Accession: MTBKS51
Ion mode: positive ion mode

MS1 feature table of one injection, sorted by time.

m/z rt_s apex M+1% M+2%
599.508 923 7.2e1 - -
377.318 923 5.8e1 - -
631.598 923 5.5e1 - -
458.472 923 4.7e1 - -
489.342 923 4.6e1 - -
429.316 923 4.4e1 - -
505.456 923 1.2e2 - -
582.585 923 1.2e2 - -
619.593 923 7.9e1 - -
613.538 923 6.8e1 - -
638.559 923 5.2e1 - -
661.645 923 4.4e1 - -
102.088 923 3.7e1 - -
141.989 924 1.6e2 - -
542.457 924 1.6e2 - -
551.537 924 1.4e2 - -
531.466 924 1.1e2 - -
582.488 924 5.3e1 - -
456.454 924 1.2e2 - -
650.649 924 9.1e1 - -
543.471 924 8.7e1 - -
621.600 924 7.9e1 - -
682.611 924 5.5e1 - -
703.540 924 5.2e1 - -
671.616 924 5.1e1 - -
465.416 925 1.1e2 - -
529.442 925 1.1e2 - -
476.416 925 1.1e2 - -
445.331 925 8.7e1 - -
541.553 925 6.4e1 - -
610.512 925 5.4e1 - -
596.510 925 5.2e1 - -
659.514 925 4.5e1 - -
760.568 925 4.3e1 - -
453.793 925 3.9e1 - -
183.972 925 3.5e1 - -
553.445 925 3.5e1 - -
141.000 925 1.5e2 - -
243.890 925 1.3e2 - -
423.352 925 1.0e2 - -
422.370 925 8.9e1 - -
447.368 925 8.8e1 - -
515.435 925 8.7e1 - -
503.435 925 8.5e1 - -
513.517 925 8.2e1 - -
499.507 925 7.7e1 - -
640.585 925 7.7e1 - -
623.622 925 7.3e1 - -
500.419 925 6.4e1 - -
446.361 925 6.4e1 - -
471.475 925 6.0e1 - -
663.644 925 5.1e1 - -
302.903 925 4.9e1 - -
393.316 925 4.1e1 - -
716.705 925 3.6e1 - -
476.424 926 1.3e2 - -
141.965 926 1.1e2 - -
624.642 926 1.0e2 - -
658.501 926 1.0e2 - -
585.502 926 8.1e1 - -
487.383 926 7.7e1 - -
485.488 926 7.7e1 - -
457.351 926 5.1e1 - -
542.576 926 4.2e1 - -
547.505 926 1.4e2 - -
561.518 926 1.3e2 - -
676.654 926 7.7e1 - -
146.988 926 6.1e1 - -
716.544 926 4.7e1 - -
714.681 926 4.4e1 - -
689.675 926 4.4e1 - -
497.485 927 1.5e2 - -
596.606 927 1.2e2 - -
658.511 927 1.1e2 - -
591.562 927 1.0e2 - -
607.587 927 9.7e1 - -
514.434 927 7.7e1 - -
439.398 927 6.8e1 - -
394.346 927 5.4e1 - -
700.666 927 5.1e1 - -
556.573 927 4.4e1 - -
702.691 927 3.8e1 - -
701.663 927 3.7e1 - -
435.367 927 9.0e1 - -
449.384 927 8.4e1 - -
541.449 927 6.1e1 - -
686.652 927 5.7e1 - -
458.464 927 4.3e1 - -
483.469 928 1.3e2 - -
397.344 928 5.7e1 - -
630.467 928 4.5e1 - -
407.342 928 4.4e1 - -
730.557 928 4.3e1 - -
271.279 929 1.1e2 - -
660.630 929 1.1e2 - -
527.531 929 8.2e1 - -
421.354 929 7.9e1 - -
568.474 929 6.7e1 - -
486.405 929 5.7e1 - -
659.503 929 5.0e1 - -
353.296 929 4.5e1 - -
744.566 929 4.3e1 - -
156.994 929 3.5e1 - -
539.528 929 1.3e2 - -
619.587 929 8.3e1 - -
462.409 929 8.3e1 - -
487.392 929 7.6e1 - -
512.404 929 7.1e1 - -
631.590 929 6.5e1 - -
351.274 929 4.6e1 - -
656.590 930 1.0e2 - -
555.563 930 7.3e1 - -
616.461 930 6.5e1 - -
428.414 930 6.0e1 - -
645.602 930 6.0e1 - -
597.614 930 5.1e1 - -
407.334 930 4.9e1 - -
660.488 930 4.2e1 - -
444.352 930 4.2e1 - -
634.620 930 1.5e2 - -
598.524 930 1.2e2 - -
648.638 930 1.1e2 - -
612.542 930 1.1e2 - -
617.577 930 8.5e1 - -
672.635 930 7.5e1 - -
639.645 930 5.2e1 - -
702.684 930 4.9e1 - -
584.506 931 1.4e2 - -
469.451 931 1.1e2 - -
567.552 931 1.1e2 - -
609.606 931 9.0e1 - -
427.382 931 6.2e1 - -
597.502 931 6.1e1 - -
420.353 931 5.8e1 - -
425.378 931 7.8e1 - -
500.519 931 6.0e1 - -
707.495 931 4.0e1 - -
686.523 931 3.5e1 - -
141.966 932 1.1e2 - -
567.560 932 1.1e2 - -
141.991 932 1.0e2 - -
408.362 932 7.9e1 - -
354.297 932 5.2e1 - -
625.642 932 4.5e1 - -
655.594 932 4.4e1 - -
481.457 932 1.3e2 - -
553.549 932 1.3e2 - -
591.556 932 1.2e2 - -
545.481 932 1.1e2 - -
512.411 932 9.1e1 - -
475.405 932 9.0e1 - -
637.630 932 8.1e1 - -
583.487 932 5.6e1 - -
714.666 932 4.1e1 - -
444.462 932 4.0e1 - -
632.604 933 1.4e2 - -
453.416 933 9.9e1 - -
451.394 933 9.0e1 - -
419.336 933 5.9e1 - -
486.504 933 5.2e1 - -
547.496 933 1.5e2 - -
505.451 933 1.3e2 - -
581.582 933 9.1e1 - -
473.373 933 6.6e1 - -
555.456 933 5.5e1 - -
583.601 933 5.2e1 - -
363.278 933 4.3e1 - -
533.485 934 1.5e2 - -
440.360 934 1.4e2 - -
422.376 934 9.2e1 - -
527.431 934 9.0e1 - -
486.396 934 7.7e1 - -
461.391 934 7.5e1 - -
437.386 934 7.5e1 - -
688.668 934 7.2e1 - -
698.628 934 7.1e1 - -
455.441 934 6.1e1 - -
663.652 934 5.6e1 - -
393.324 934 4.6e1 - -
689.658 934 4.5e1 - -
716.698 934 4.5e1 - -
458.477 934 4.2e1 - -
414.408 934 3.9e1 - -
568.574 934 1.4e2 47 -
467.435 934 1.2e2 - -
658.498 934 1.0e2 - -
499.508 934 8.6e1 - -
616.466 934 7.8e1 - -
613.540 934 7.7e1 - -
649.632 934 6.9e1 - -
665.662 934 4.9e1 - -
458.366 934 4.9e1 - -
584.616 934 3.9e1 - -
529.434 935 1.1e2 - -
491.431 935 1.1e2 - -
540.438 935 9.0e1 - -
380.333 935 7.1e1 - -
686.644 935 6.5e1 - -
722.650 935 3.7e1 - -
628.550 935 1.3e2 - -
595.595 935 8.7e1 - -
397.341 935 6.7e1 - -
500.509 935 6.5e1 - -
525.406 935 3.7e1 - -
645.612 936 7.0e1 - -
472.486 936 5.9e1 - -
427.394 936 5.7e1 - -
458.466 936 4.5e1 - -
424.378 936 1.2e2 - -
638.639 936 1.2e2 - -
491.436 936 1.1e2 - -
557.470 936 1.1e2 - -
674.652 936 8.6e1 - -
597.505 936 7.5e1 - -
443.333 936 7.3e1 - -
651.659 936 5.8e1 - -
659.511 936 5.8e1 - -
415.303 936 5.2e1 - -
444.355 936 4.4e1 - -
441.428 936 4.3e1 - -
644.489 936 4.2e1 - -
432.353 936 4.0e1 - -
339.273 936 3.8e1 - -
636.634 937 1.4e2 - -
465.406 937 1.3e2 - -
601.537 937 1.0e2 - -
607.596 937 1.0e2 - -
623.618 937 8.9e1 - -
514.436 937 8.1e1 - -
459.357 937 7.7e1 - -
710.653 937 5.8e1 - -
611.629 937 5.5e1 - -
716.549 937 5.2e1 - -
420.359 937 5.0e1 - -
691.678 937 4.8e1 - -
368.310 937 4.6e1 - -
336.298 937 3.8e1 - -
302.899 937 3.6e1 - -
568.569 937 1.6e2 - -
561.513 937 1.5e2 - -
186.984 937 1.4e2 - -
593.566 937 1.4e2 - -
612.540 937 1.3e2 - -
481.453 937 1.3e2 - -
476.419 937 1.2e2 - -
477.420 937 1.1e2 - -
607.588 937 1.0e2 - -
451.399 937 8.9e1 - -
501.419 937 8.0e1 - -
473.379 937 7.7e1 - -
419.329 937 6.3e1 - -
455.346 937 6.0e1 - -
412.392 937 5.8e1 - -
286.914 937 5.1e1 - -
744.556 937 3.7e1 - -
575.528 938 1.4e2 - -
338.346 938 1.3e2 - -
621.603 938 1.0e2 - -
503.436 938 9.3e1 - -
617.581 938 7.1e1 - -
703.541 938 5.8e1 - -
273.171 938 4.4e1 - -
542.461 938 1.5e2 - -
401.292 938 1.0e2 - -
469.458 938 1.0e2 - -
658.614 938 1.0e2 - -
456.449 938 8.5e1 - -
555.571 938 8.5e1 - -
637.637 938 8.0e1 - -
661.632 938 8.0e1 - -
379.307 938 7.5e1 - -
443.342 938 7.3e1 - -
426.402 938 7.0e1 - -
407.343 938 6.2e1 - -
690.581 938 4.7e1 - -
103.962 938 3.8e1 - -
599.520 939 1.0e2 - -
435.372 939 9.6e1 - -
425.372 939 7.5e1 - -
554.441 939 6.8e1 - -
669.589 939 5.6e1 - -
672.507 939 5.3e1 - -
760.561 939 4.9e1 - -
410.358 939 1.3e2 - -
619.590 939 9.9e1 - -
543.461 939 9.9e1 - -
664.667 939 9.8e1 - -
609.610 939 9.4e1 - -
635.629 939 8.7e1 - -
700.658 939 6.9e1 - -
627.566 939 6.9e1 - -
671.594 939 6.5e1 - -
394.349 939 5.8e1 - -
471.366 939 5.6e1 - -
718.703 939 4.8e1 - -
365.291 939 4.3e1 - -
663.467 939 4.2e1 - -
432.356 939 4.0e1 - -
596.608 940 1.5e2 - -
612.531 940 1.5e2 - -
516.452 940 1.4e2 - -
473.370 940 8.3e1 - -
384.349 940 7.4e1 - -
698.632 940 6.5e1 - -
514.534 940 6.2e1 - -
583.592 940 5.9e1 - -
273.173 940 4.8e1 - -
692.709 940 4.6e1 - -
581.468 940 4.5e1 - -
469.343 940 4.3e1 - -
678.239 940 3.8e1 - -
414.406 940 3.8e1 - -
701.547 940 3.5e1 - -
642.566 940 1.3e2 - -
603.553 940 1.1e2 - -
401.287 940 9.8e1 - -
676.664 940 9.4e1 - -
651.651 940 7.8e1 - -
649.640 940 7.4e1 - -
623.629 940 7.4e1 - -
426.407 940 6.9e1 - -
379.313 940 6.8e1 - -
500.518 940 6.7e1 - -
338.343 941 1.6e2 27 -
644.600 941 1.2e2 - -
617.571 941 1.1e2 - -
141.963 941 1.1e2 - -
595.588 941 1.1e2 - -
499.403 941 7.8e1 - -
411.367 941 7.6e1 - -
380.329 941 7.4e1 - -
641.570 941 6.0e1 - -
704.693 941 5.9e1 - -
410.360 941 1.2e2 - -
498.397 941 1.1e2 - -
541.558 941 9.2e1 - -
597.610 941 8.3e1 - -
652.660 941 7.2e1 - -
641.557 941 6.0e1 - -
611.522 941 5.6e1 - -
291.260 941 4.2e1 - -
679.696 941 4.0e1 - -
729.563 941 3.8e1 - -
457.460 941 3.4e1 - -
423.354 942 1.1e2 - -
684.618 942 8.3e1 - -
460.385 942 7.2e1 - -
442.432 942 6.8e1 - -
286.915 942 3.8e1 - -
834.606 942 3.6e1 - -
339.277 942 3.5e1 - -
593.576 942 1.3e2 - -
445.333 942 1.2e2 - -
658.510 942 1.1e2 - -
141.989 942 9.3e1 - -
647.626 942 7.9e1 - -
625.642 942 5.4e1 - -
429.318 942 5.1e1 - -
920.723 942 4.8e1 - -
670.610 943 1.1e2 - -
640.579 943 9.9e1 - -
585.499 943 9.4e1 - -
461.381 943 9.1e1 - -
475.397 943 8.8e1 - -
690.665 943 8.4e1 - -
351.277 943 5.0e1 - -
291.254 943 4.8e1 - -
694.712 943 4.0e1 - -
577.388 943 3.8e1 - -
470.361 943 3.6e1 - -
575.527 943 1.5e2 - -
662.647 943 1.3e2 - -
633.600 943 9.4e1 - -
688.661 943 9.1e1 - -
718.704 943 5.7e1 - -
937.585 943 4.8e1 - -
677.671 943 4.6e1 - -
453.791 943 3.8e1 - -
636.634 944 1.5e2 - -
615.533 944 1.3e2 - -
481.447 944 1.2e2 - -
674.656 944 9.2e1 - -
425.382 944 8.1e1 - -
582.488 944 7.5e1 - -
408.364 944 7.1e1 - -
653.547 944 4.5e1 - -
674.508 944 4.3e1 - -
444.451 944 3.5e1 - -
476.423 944 1.1e2 - -
716.546 944 6.0e1 - -
429.321 944 5.7e1 - -
691.700 944 3.7e1 - -
402.297 944 3.6e1 - -
483.466 945 1.3e2 - -
626.553 945 1.1e2 - -
676.657 945 1.0e2 - -
556.572 945 7.7e1 - -
569.582 945 7.5e1 - -
485.487 945 7.2e1 - -
714.674 945 5.5e1 - -
